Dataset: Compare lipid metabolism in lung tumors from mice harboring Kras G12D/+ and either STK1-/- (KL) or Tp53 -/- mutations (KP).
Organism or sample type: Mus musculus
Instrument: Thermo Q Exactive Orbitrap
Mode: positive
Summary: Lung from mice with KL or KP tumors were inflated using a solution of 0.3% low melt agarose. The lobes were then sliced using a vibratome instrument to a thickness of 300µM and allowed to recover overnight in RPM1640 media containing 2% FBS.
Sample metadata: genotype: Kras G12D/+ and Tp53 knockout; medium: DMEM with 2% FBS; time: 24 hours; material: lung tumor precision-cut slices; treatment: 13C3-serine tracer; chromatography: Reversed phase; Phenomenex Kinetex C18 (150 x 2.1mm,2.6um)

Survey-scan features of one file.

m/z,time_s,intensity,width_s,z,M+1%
1626.242,773,1.7e6,6,1,86
758.606,773,1.4e6,9,-,-
816.684,773,8.5e5,7,-,-
1607.247,773,8.1e5,5,-,-
628.602,773,6.9e5,6,-,-
860.614,773,9.4e5,14,-,-
1551.156,773,6.8e5,4,-,-
1599.278,774,5.6e6,5,1,106
767.614,774,3.2e6,7,1,34
1574.265,774,1.2e6,8,1,71
1565.234,774,1.1e6,5,-,-
792.662,774,6.2e5,5,-,-
1567.241,774,5.4e5,5,-,-
1622.331,774,2.4e6,5,1,117
818.567,774,1.1e6,6,-,-
849.626,774,1.1e6,6,-,-
759.610,774,9.3e5,9,-,-
826.572,774,9.3e5,8,-,-
1649.296,774,8.8e5,5,1,85
1356.909,774,7.1e5,7,1,109
724.563,775,6.2e5,5,-,-
766.611,776,5.2e6,8,-,-
1339.883,776,3.2e6,8,1,77
708.556,776,2.9e6,9,-,-
946.718,776,2.3e6,6,1,59
802.677,776,1.7e6,6,1,67
805.680,776,1.2e6,7,1,75
1608.248,776,9.6e5,5,-,-
837.548,776,6.9e5,22,-,-
840.575,776,5.9e5,4,-,-
568.502,776,1.2e6,6,-,-
570.573,777,5.1e6,5,1,28
889.701,777,1.3e6,6,1,43
1020.801,777,8.5e5,26,-,-
552.498,777,8.5e5,7,-,-
622.541,777,6.6e5,7,-,-
1138.810,777,6.2e5,4,-,-
936.750,777,5.7e5,3,-,-
569.570,778,4.9e6,6,-,-
808.739,778,1.4e6,23,-,-
851.710,778,1.3e6,10,-,-
820.585,778,1.1e6,6,1,78
641.606,778,9.5e5,14,-,-
1136.804,778,7.2e5,7,-,-
567.498,778,2.8e6,6,-,-
696.657,778,2.0e6,24,-,-
760.621,778,1.8e6,6,1,62
826.632,778,1.0e6,13,1,57
828.692,779,6.0e6,6,1,68
972.735,779,4.6e6,5,1,55
862.632,779,4.0e6,6,1,57
618.582,779,3.7e6,6,1,43
589.480,779,3.0e6,6,1,50
666.639,779,1.3e6,3,1,46
531.462,779,1.0e6,21,-,-
966.807,779,8.8e5,12,-,-
612.592,779,7.8e5,5,-,-
809.652,779,7.5e5,12,-,-
734.605,779,6.9e5,5,-,-
911.781,779,6.0e5,17,-,-
1025.818,779,5.5e5,4,-,-
975.802,779,6.0e6,16,-,-
600.571,779,2.9e6,5,1,40
696.614,779,1.9e6,6,1,48
1030.880,779,1.1e6,20,-,-
790.575,779,8.0e5,6,1,69
809.743,779,8.0e5,7,-,-
807.574,779,6.8e5,11,-,-
645.558,779,6.0e5,8,-,-
740.556,779,5.7e5,10,-,-
912.804,780,1.9e6,21,-,-
678.603,780,9.6e5,4,-,-
623.503,780,4.4e6,6,1,52
640.603,780,2.0e6,13,-,-
945.713,780,1.6e6,15,-,-
978.844,780,1.1e6,30,-,-
679.470,780,8.2e5,5,-,-
663.496,781,4.8e6,5,1,45
616.530,781,2.4e6,5,1,44
602.513,781,1.0e6,3,-,-
954.794,781,9.5e5,9,-,-
697.659,781,7.1e5,20,-,-
719.542,781,6.9e5,9,-,-
573.488,781,5.9e5,5,-,-
811.606,781,2.8e6,8,1,77
562.556,781,1.6e6,5,1,37
846.600,781,1.1e6,5,1,58
788.544,781,9.3e5,18,-,-
699.605,781,7.2e5,8,-,-
930.742,782,1.8e6,16,-,-
962.792,782,1.2e6,12,1,68
1031.884,782,8.4e5,23,-,-
1033.891,782,7.5e5,18,-,-
810.638,782,7.1e5,7,-,-
852.713,782,6.2e5,17,-,-
577.520,782,5.7e5,4,-,-
742.538,782,5.5e5,4,-,-
976.833,782,3.2e6,20,-,-
931.832,782,3.2e6,21,-,-
836.615,782,2.9e6,9,1,55
941.699,782,2.4e6,14,-,-
914.665,782,1.8e6,7,-,-
580.566,782,1.5e6,5,-,-
873.641,782,1.2e6,21,-,-
836.543,782,7.8e5,51,-,-
832.776,782,7.4e5,20,-,-
743.578,782,6.4e5,15,-,-
944.709,783,2.5e6,14,-,-
888.648,783,2.5e6,6,1,51
979.843,783,1.5e6,26,-,-
965.802,783,1.4e6,11,-,-
953.791,783,1.1e6,9,-,-
846.621,783,3.6e6,23,-,-
817.641,783,2.4e6,8,-,-
983.875,783,1.4e6,25,-,-
978.751,783,1.3e6,14,1,74
848.628,783,7.1e5,16,-,-
942.703,784,1.8e6,10,-,-
976.805,784,1.7e6,15,-,-
944.770,784,5.5e5,8,-,-
934.784,784,1.1e6,20,-,-
793.570,784,9.3e5,28,-,-
798.638,785,5.0e6,11,1,51
926.729,785,5.0e6,13,1,35
791.563,785,3.0e6,52,-,-
1000.836,785,1.5e6,19,1,76
757.555,785,6.2e5,14,-,-
933.810,785,2.4e6,23,1,35
980.866,785,2.3e6,20,1,76
847.625,785,2.1e6,28,-,-
848.653,785,1.1e6,18,1,65
689.644,785,1.0e6,5,-,-
796.666,785,8.4e5,11,-,-
1004.864,785,6.7e5,7,-,-
875.711,785,5.7e5,10,-,-
866.654,786,2.1e6,8,1,24
913.806,786,1.4e6,16,-,-
975.742,786,1.1e6,13,1,74
655.470,786,1.1e6,6,1,52
805.594,786,1.1e6,6,-,-
887.781,786,6.0e5,6,-,-
626.523,786,5.6e5,5,-,-
756.591,787,2.8e6,6,1,54
770.651,787,1.0e6,18,-,-
1003.844,787,9.2e5,28,-,-
800.644,787,6.4e5,12,-,-
792.590,787,6.3e5,13,-,-
810.682,787,2.5e6,6,-,-
933.860,787,7.0e5,21,-,-
832.665,787,6.2e5,3,-,-
537.488,788,5.3e6,5,1,36
812.544,788,2.6e6,27,1,49
984.877,788,1.1e6,15,-,-
804.626,788,9.9e5,12,1,51
1002.840,788,8.0e5,25,-,-
1006.880,788,6.9e5,21,-,-
666.580,788,3.9e6,5,1,46
912.838,788,2.9e6,20,-,-
572.525,788,2.6e6,4,1,29
689.512,788,2.5e6,4,1,50
932.836,788,1.3e6,17,-,-
641.502,788,8.7e5,5,-,-
896.639,788,8.2e5,19,-,-
938.852,788,6.6e5,14,-,-
886.630,788,6.3e5,7,-,-
835.758,788,6.1e5,12,-,-
838.768,788,5.8e5,10,-,-
762.528,788,5.7e5,14,-,-
932.806,789,3.5e6,24,-,-
823.640,789,2.9e6,12,-,-
667.530,789,2.4e6,5,1,49
872.637,789,2.1e6,23,-,-
782.596,789,2.0e6,5,-,-
931.772,789,1.8e6,16,1,65
631.470,789,1.6e6,5,-,-
769.592,789,1.4e6,9,-,-
821.650,789,1.3e6,10,-,-
649.519,789,1.2e6,5,1,60
622.540,789,6.6e5,8,-,-
796.739,789,6.5e5,14,-,-
829.679,789,6.4e5,4,-,-
859.666,789,5.7e5,8,-,-
842.655,789,2.6e6,9,-,-
857.711,789,1.5e6,6,1,59
854.706,789,1.2e6,4,-,-
707.578,789,1.0e6,7,-,-
948.733,789,7.9e5,5,1,89
706.576,790,1.3e6,7,-,-
1178.834,790,6.3e5,2,-,-
1193.825,790,6.3e5,6,-,-
692.625,790,3.1e6,16,-,-
958.871,790,1.6e6,21,-,-
695.574,790,1.4e6,14,1,66
887.746,790,7.6e5,16,-,-
1122.774,791,2.2e6,5,1,81
733.583,791,9.2e5,5,-,-
887.781,791,6.9e5,12,-,-
802.632,792,6.0e6,8,1,57
884.798,792,2.2e6,16,1,55
587.549,792,1.1e6,6,-,-
